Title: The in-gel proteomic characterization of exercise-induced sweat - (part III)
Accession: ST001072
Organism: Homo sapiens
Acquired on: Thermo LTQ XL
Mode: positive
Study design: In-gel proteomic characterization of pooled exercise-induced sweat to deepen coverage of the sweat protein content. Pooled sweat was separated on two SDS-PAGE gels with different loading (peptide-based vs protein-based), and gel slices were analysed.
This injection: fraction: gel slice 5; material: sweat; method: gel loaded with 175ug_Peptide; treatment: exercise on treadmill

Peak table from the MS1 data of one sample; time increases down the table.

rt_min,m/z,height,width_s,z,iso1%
9.25,459.868,1.2e3,89,-,-
9.25,624.789,9.7e2,131,-,-
9.25,749.781,9.5e2,143,-,-
9.25,861.780,8.0e2,115,-,-
9.25,529.803,7.7e2,77,-,-
9.25,779.747,6.8e2,158,-,-
9.25,870.792,6.3e2,128,-,-
9.25,450.875,6.0e2,139,-,-
9.25,702.824,5.7e2,112,-,-
9.25,740.814,5.7e2,47,-,-
9.25,470.829,5.7e2,83,-,-
9.25,651.805,5.1e2,112,-,-
9.25,390.864,4.3e2,97,-,-
9.25,552.938,4.1e2,123,-,-
9.41,399.875,2.8e3,169,-,-
9.41,649.788,1.9e3,128,-,-
9.41,507.821,1.8e3,164,-,-
9.41,472.904,1.8e3,170,-,-
9.41,897.735,1.3e3,151,-,-
9.41,578.837,1.2e3,103,-,-
9.41,533.810,1.1e3,93,-,-
9.41,745.788,9.9e2,139,-,-
9.41,564.864,8.9e2,150,-,-
9.41,437.889,7.7e2,103,-,-
9.41,725.805,7.4e2,97,-,-
9.41,1114.729,7.2e2,112,-,-
9.41,574.853,6.1e2,123,-,-
9.41,578.883,5.9e2,78,-,-
9.41,783.761,5.9e2,111,-,-
9.41,827.809,5.7e2,120,-,-
9.41,675.775,5.2e2,37,-,-
9.41,639.834,5.0e2,64,-,-
9.41,539.827,4.9e2,103,-,-
9.41,736.820,4.5e2,78,-,-
9.41,890.721,4.5e2,93,-,-
9.57,605.841,1.6e3,141,-,-
9.57,375.880,1.2e3,150,-,-
9.57,765.752,9.2e2,220,-,-
9.57,907.693,7.5e2,101,-,-
9.57,556.889,6.6e2,106,-,-
9.57,636.848,6.3e2,101,-,-
9.57,609.812,6.0e2,42,-,-
9.57,495.808,5.9e2,112,-,-
9.57,703.762,5.7e2,89,-,-
9.57,585.797,5.3e2,125,-,-
9.57,362.026,5.3e2,147,-,-
9.57,678.809,4.8e2,64,-,-
9.57,651.771,4.2e2,78,-,-
9.57,557.814,3.7e2,79,-,-
9.71,712.821,2.6e3,126,-,-
9.71,595.863,2.0e3,177,-,-
9.71,411.947,1.4e3,147,-,-
9.71,868.729,1.2e3,141,-,-
9.71,517.847,1.0e3,142,-,-
9.71,388.873,9.4e2,176,-,-
9.71,513.813,9.2e2,141,-,-
9.71,636.797,7.8e2,96,-,-
9.71,483.847,7.7e2,227,-,-
9.71,415.865,6.6e2,45,-,-
9.71,498.848,4.5e2,142,-,-
9.71,372.839,4.4e2,60,-,-
9.80,469.866,2.0e3,147,-,-
9.80,719.865,1.0e3,148,-,-
9.80,582.802,9.9e2,61,-,-
9.80,447.882,8.4e2,125,-,-
9.80,866.780,8.4e2,194,-,-
9.80,358.877,8.2e2,216,-,-
9.80,705.742,7.9e2,91,-,-
9.80,565.866,7.4e2,49,-,-
9.80,613.873,7.1e2,182,-,-
9.80,832.766,6.7e2,78,-,-
9.80,1140.680,6.4e2,125,-,-
9.80,766.736,5.7e2,55,-,-
9.80,412.872,5.6e2,137,-,-
9.80,367.993,5.5e2,150,-,-
9.80,710.824,5.1e2,110,-,-
9.80,729.787,4.4e2,97,-,-
9.80,626.788,4.3e2,55,-,-
9.80,469.877,4.3e2,92,-,-
9.94,405.832,2.1e3,78,-,-
9.94,435.908,1.7e3,70,-,-
9.94,825.746,1.1e3,64,-,-
9.94,586.793,8.2e2,41,-,-
9.94,429.793,7.3e2,42,-,-
9.94,712.759,6.9e2,42,-,-
9.94,722.776,5.8e2,148,-,-
9.94,560.831,4.5e2,78,-,-
10.01,418.881,2.2e3,60,-,-
10.01,446.826,1.7e3,83,-,-
10.01,454.834,1.5e3,60,-,-
10.01,356.844,1.3e3,41,-,-
10.01,622.777,1.2e3,72,-,-
10.01,486.802,1.2e3,63,-,-
10.01,615.760,1.2e3,40,-,-
10.01,570.819,7.7e2,101,-,-
10.01,442.848,7.3e2,83,-,-
10.01,696.787,6.0e2,78,-,-
10.01,597.756,5.8e2,63,-,-
10.01,660.818,5.7e2,49,-,-
10.01,575.781,4.4e2,57,-,-
10.01,466.827,4.3e2,32,-,-
10.39,381.935,1.9e3,44,-,-
10.39,590.839,6.4e2,80,-,-
10.39,415.940,5.1e2,62,-,-
10.39,363.861,4.1e2,93,-,-
10.47,663.813,8.6e2,70,-,-
10.47,905.745,5.8e2,163,-,-
10.61,639.817,5.9e2,209,-,-
10.61,475.860,4.6e2,42,-,-
10.75,902.711,6.8e2,58,-,-
10.75,592.840,5.7e2,43,-,-
10.75,759.803,5.5e2,114,-,-
10.85,373.968,9.0e2,54,-,-
10.85,477.861,8.1e2,40,-,-
10.85,551.860,6.8e2,204,-,-
10.85,527.839,5.7e2,49,-,-
11.08,719.864,5.8e2,35,-,-
11.08,670.858,5.7e2,73,-,-
11.15,401.985,9.7e2,227,-,-
11.15,782.780,9.6e2,63,-,-
11.15,724.823,7.7e2,32,-,-
11.15,394.864,7.4e2,62,-,-
11.15,623.798,5.6e2,51,-,-
11.15,365.106,4.7e2,86,-,-
11.28,448.878,6.2e3,258,-,-
11.28,433.851,1.2e3,37,-,-
11.28,469.890,8.6e2,44,-,-
11.28,604.810,6.9e2,191,-,-
11.28,612.840,6.8e2,35,-,-
11.44,711.770,1.9e3,69,-,-
11.44,603.827,1.3e3,44,-,-
11.44,533.854,9.6e2,37,-,-
11.44,652.766,8.5e2,51,-,-
11.44,458.878,8.2e2,51,-,-
11.44,456.846,7.1e2,44,-,-
11.44,479.855,6.3e2,80,-,-
11.59,535.850,7.7e3,109,-,-
11.59,555.836,1.8e3,63,-,-
11.59,350.885,1.5e3,49,-,-
11.59,866.758,1.2e3,40,-,-
11.59,357.875,1.1e3,90,-,-
11.59,394.858,1.1e3,36,-,-
11.59,582.874,1.0e3,53,-,-
11.59,636.797,1.0e3,60,-,-
11.59,995.754,9.7e2,40,-,-
11.75,439.867,8.0e3,131,-,-
11.75,627.822,3.9e3,74,-,-
11.75,687.790,2.5e3,54,-,-
11.75,525.848,1.9e3,28,-,-
11.75,595.882,1.3e3,37,-,-
11.75,446.867,1.2e3,49,-,-
11.75,591.853,1.0e3,85,-,-
11.90,440.870,9.5e3,160,-,-
11.90,557.831,8.5e3,204,-,-
11.90,625.785,5.7e3,110,-,-
11.90,403.852,4.3e3,98,-,-
11.90,801.782,4.2e3,54,-,-
11.90,570.827,3.9e3,72,-,-
11.90,874.745,3.2e3,74,-,-
12.05,693.806,5.0e3,45,-,-
12.05,360.915,4.8e3,67,-,-
12.05,875.745,4.3e3,50,-,-
12.05,430.854,4.2e3,54,-,-
12.05,859.781,3.8e3,76,-,-
12.05,714.810,3.1e3,102,-,-
12.05,452.855,2.7e3,72,-,-
12.05,751.804,2.7e3,36,-,-
12.20,598.869,7.0e3,91,-,-
12.20,761.759,5.0e3,95,-,-
12.20,897.736,4.4e3,83,-,-
12.20,556.887,4.3e3,41,-,-
12.20,591.806,3.9e3,44,-,-
12.20,517.845,3.1e3,59,-,-
12.20,844.778,2.8e3,49,-,-
12.20,765.738,2.8e3,36,-,-
12.34,590.853,1.0e4,131,-,-
12.34,706.802,9.5e3,89,-,-
12.34,814.817,8.0e3,105,-,-
12.34,373.900,7.9e3,102,-,-
12.34,722.851,7.7e3,85,-,-
12.34,852.809,7.2e3,108,-,-
12.34,1017.739,6.5e3,91,-,-
12.34,838.798,6.3e3,103,-,-
12.34,442.908,5.7e3,120,-,-
12.34,568.871,4.9e3,61,-,-
12.34,587.854,4.6e3,80,-,-
12.34,705.801,4.4e3,67,-,-
12.34,521.868,2.6e3,58,-,-
12.42,431.917,1.2e4,111,-,-
12.42,850.833,7.2e3,35,-,-
12.42,750.784,6.0e3,66,-,-
12.42,425.959,5.8e3,35,-,-
12.42,718.836,5.7e3,60,-,-
12.42,689.830,4.9e3,88,-,-
12.42,545.896,4.4e3,55,-,-
12.42,468.911,4.0e3,44,-,-
12.42,745.746,4.0e3,70,-,-
12.42,594.853,3.5e3,70,-,-
12.42,421.861,3.3e3,84,-,-
12.48,578.844,1.0e4,104,-,-
